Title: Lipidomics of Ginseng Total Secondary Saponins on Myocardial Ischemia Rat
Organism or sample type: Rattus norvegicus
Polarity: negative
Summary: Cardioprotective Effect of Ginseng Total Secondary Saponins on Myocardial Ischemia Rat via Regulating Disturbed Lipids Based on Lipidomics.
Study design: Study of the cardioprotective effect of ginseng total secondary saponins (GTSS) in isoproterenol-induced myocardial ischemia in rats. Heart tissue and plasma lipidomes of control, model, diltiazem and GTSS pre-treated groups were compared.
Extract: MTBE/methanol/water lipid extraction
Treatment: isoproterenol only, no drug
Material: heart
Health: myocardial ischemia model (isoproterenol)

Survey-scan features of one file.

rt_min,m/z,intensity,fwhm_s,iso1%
12.42,818.546,7.0e3,4,-
12.43,838.514,8.3e3,4,-
12.43,738.441,2.0e3,8,-
12.45,841.517,5.5e3,5,-
12.47,899.565,6.4e3,5,-
12.47,851.563,4.5e3,12,-
12.47,816.509,4.1e3,8,-
12.48,866.590,8.3e3,9,57
12.50,868.562,9.8e3,5,70
12.50,895.580,8.6e3,5,-
12.50,880.564,7.6e3,5,60
12.50,879.634,7.3e3,5,-
12.50,879.527,5.0e3,5,-
12.50,879.432,3.8e3,4,-
12.50,878.834,3.6e3,4,-
12.50,878.298,3.0e3,4,98
12.50,879.386,2.8e3,4,-
12.50,879.263,2.5e3,4,-
12.50,878.962,2.2e3,4,-
12.52,904.606,1.2e4,6,-
12.52,762.565,4.8e3,6,-
12.52,879.364,3.4e3,4,-
12.52,849.467,3.1e3,15,-
12.53,864.612,5.8e3,5,-
12.53,923.504,3.5e3,4,-
12.53,774.523,2.6e3,7,-
12.55,814.515,1.2e4,5,-
12.55,762.536,2.5e3,4,-
12.58,853.531,2.9e3,8,-
12.60,402.292,9.4e3,5,-
12.60,744.554,7.3e3,4,-
12.60,728.523,6.8e3,7,-
12.60,791.574,5.9e3,5,-
12.63,854.814,7.8e3,4,-
12.63,854.895,6.0e3,4,-
12.63,854.847,5.9e3,5,54
12.63,854.932,5.7e3,6,104
12.63,854.320,5.3e3,6,127
12.63,854.220,5.0e3,6,-
12.63,855.201,3.7e3,5,136
12.63,790.284,2.0e3,6,-
12.65,855.492,9.8e3,4,-
12.65,855.475,7.1e3,4,-
12.65,854.329,6.8e3,5,98
12.65,855.369,5.2e3,5,96
12.65,854.298,4.9e3,4,-
12.65,855.218,4.8e3,5,-
12.68,830.263,4.9e3,5,153
12.68,855.255,3.1e3,10,151
12.70,831.628,9.6e3,5,-
12.70,830.810,6.4e3,4,49
12.70,830.268,6.0e3,4,123
12.70,830.818,6.0e3,6,-
12.70,830.328,5.6e3,7,103
12.70,830.852,5.4e3,4,-
12.70,830.295,4.8e3,4,128
12.70,830.050,3.9e3,8,194
12.71,830.112,3.8e3,5,-
12.74,815.562,9.9e3,6,-
12.74,814.559,9.9e3,6,-
12.74,829.533,7.6e3,7,-
12.74,766.833,4.9e3,4,87
12.74,852.576,4.1e3,7,-
12.76,767.610,8.6e3,5,-
12.76,766.762,7.2e3,6,-
12.76,766.775,7.1e3,3,-
12.76,766.287,6.6e3,5,92
12.76,766.825,6.5e3,5,-
12.76,766.803,6.4e3,4,54
12.76,767.640,6.1e3,5,-
12.76,766.897,5.3e3,4,82
12.76,768.519,5.3e3,10,-
12.76,766.812,5.3e3,4,66
12.76,766.258,5.0e3,4,141
12.76,766.846,4.9e3,4,86
12.76,766.882,4.5e3,4,-
12.76,766.903,3.4e3,4,129
12.78,766.272,6.7e3,5,99
12.78,766.250,5.3e3,5,132
12.78,767.393,4.6e3,8,81
12.79,866.628,9.9e3,5,-
12.79,742.962,3.3e3,5,-
12.81,826.499,7.2e3,6,65
12.82,906.622,4.2e3,4,-
12.84,441.311,1.1e4,5,-
12.84,858.584,8.4e3,4,-
12.84,840.576,8.3e3,9,51
12.84,793.537,8.2e3,7,-
12.84,807.570,4.5e3,11,-
12.86,866.590,9.3e3,5,-
12.86,878.590,8.1e3,9,-
12.86,596.526,7.0e3,4,-
12.86,841.643,5.3e3,5,-
12.86,858.525,4.1e3,7,-
12.86,741.496,2.5e3,5,-
12.87,827.562,9.0e3,6,-
12.87,878.513,7.5e3,7,-
12.87,886.553,5.1e3,5,-
12.87,924.595,4.7e3,4,-
12.87,828.575,4.5e3,5,-
12.89,794.521,4.5e3,10,-
12.89,857.676,3.5e3,5,-
12.91,916.673,5.8e3,4,-
12.91,857.564,2.7e3,4,-
12.92,832.268,3.8e3,6,145
12.92,832.242,3.4e3,7,-
12.92,833.020,3.0e3,5,-
12.92,832.211,2.3e3,7,-
12.92,806.351,2.0e3,6,-
12.92,806.722,1.9e3,4,-
12.94,988.693,1.2e4,7,62
12.94,832.810,5.7e3,4,-
12.94,824.573,5.5e3,5,-
12.94,832.359,5.2e3,8,225
12.94,832.342,4.9e3,6,119
12.94,832.912,4.3e3,4,-
12.94,832.318,4.2e3,8,98
12.94,833.709,3.9e3,8,-
12.94,832.885,3.7e3,4,65
12.94,832.226,3.4e3,4,-
12.94,832.117,3.3e3,6,207
12.94,832.166,3.1e3,4,-
12.94,833.825,2.5e3,10,-
12.94,832.142,2.4e3,5,-
12.94,832.192,2.3e3,5,-
12.94,832.053,1.9e3,8,-
12.96,429.311,5.5e3,4,-
12.96,832.307,5.2e3,4,104
12.96,832.351,4.8e3,5,122
12.96,832.324,4.1e3,4,119
12.96,832.928,3.4e3,4,-
12.96,832.215,3.0e3,6,-
12.96,832.133,2.5e3,4,-
12.96,831.995,2.2e3,4,154
12.97,968.582,1.0e4,8,-
12.97,743.606,6.3e3,6,-
12.97,830.570,4.6e3,5,-
12.97,832.970,3.0e3,4,123
12.99,926.609,8.3e3,6,58
13.01,866.590,6.7e3,3,-
13.01,747.516,3.1e3,8,-
13.01,901.626,1.8e3,5,-
13.02,627.531,8.1e3,6,-
13.02,844.561,7.2e3,7,-
13.02,879.592,5.2e3,14,-
13.02,866.503,3.6e3,6,-
13.02,1186.816,3.0e3,13,-
13.04,662.572,8.1e3,5,-
13.04,807.548,4.7e3,5,-
13.05,828.515,9.8e3,6,-
13.07,838.557,1.1e4,7,43
13.07,808.584,1.0e4,5,45
13.07,754.574,7.1e3,4,-
13.07,626.527,5.0e3,5,-
13.07,792.539,3.2e3,12,-
13.07,802.510,3.0e3,4,-
13.09,850.558,3.0e3,32,-
13.10,1002.709,1.1e4,6,68
13.12,408.821,8.2e3,4,-
13.12,848.576,7.9e3,5,-
13.12,860.598,5.6e3,6,-
13.12,807.613,3.2e3,5,-
13.14,906.633,9.3e3,4,-
13.14,829.578,2.8e3,19,-
13.16,833.630,7.0e3,8,-
13.16,890.588,5.5e3,4,-
13.16,927.620,3.5e3,4,-
13.16,923.580,3.0e3,6,-
13.16,813.544,3.0e3,6,-
13.17,847.654,8.7e3,4,-
13.17,737.556,8.3e3,7,34
13.17,979.634,8.0e3,5,56
13.17,849.466,4.0e3,30,-
13.17,716.523,2.9e3,6,-
13.19,750.532,1.0e4,5,-
13.19,846.600,1.0e4,4,-
13.19,706.525,8.2e3,4,-
13.19,1103.732,6.4e3,5,-
13.19,778.559,5.4e3,17,-
13.19,738.506,3.6e3,17,-
13.19,856.609,3.1e3,7,-
13.21,864.486,1.1e4,20,-
13.21,902.609,9.7e3,4,-
13.21,704.558,7.4e3,4,-
13.21,873.668,7.1e3,6,-
13.21,858.524,4.3e3,12,-
13.21,784.586,3.5e3,4,-
13.21,966.661,3.3e3,8,-
13.21,592.867,3.1e3,4,-
13.21,1185.826,2.3e3,12,-
13.21,788.521,1.5e3,5,-
13.22,666.539,8.4e3,5,-
13.22,639.520,7.2e3,6,-
13.22,944.703,7.1e3,5,-
13.22,1084.714,5.8e3,5,-
13.22,656.514,3.4e3,5,-
13.26,982.689,6.7e3,5,-
13.26,1188.707,3.9e3,23,-
13.26,860.701,2.0e3,4,-
13.27,797.653,1.1e4,7,-
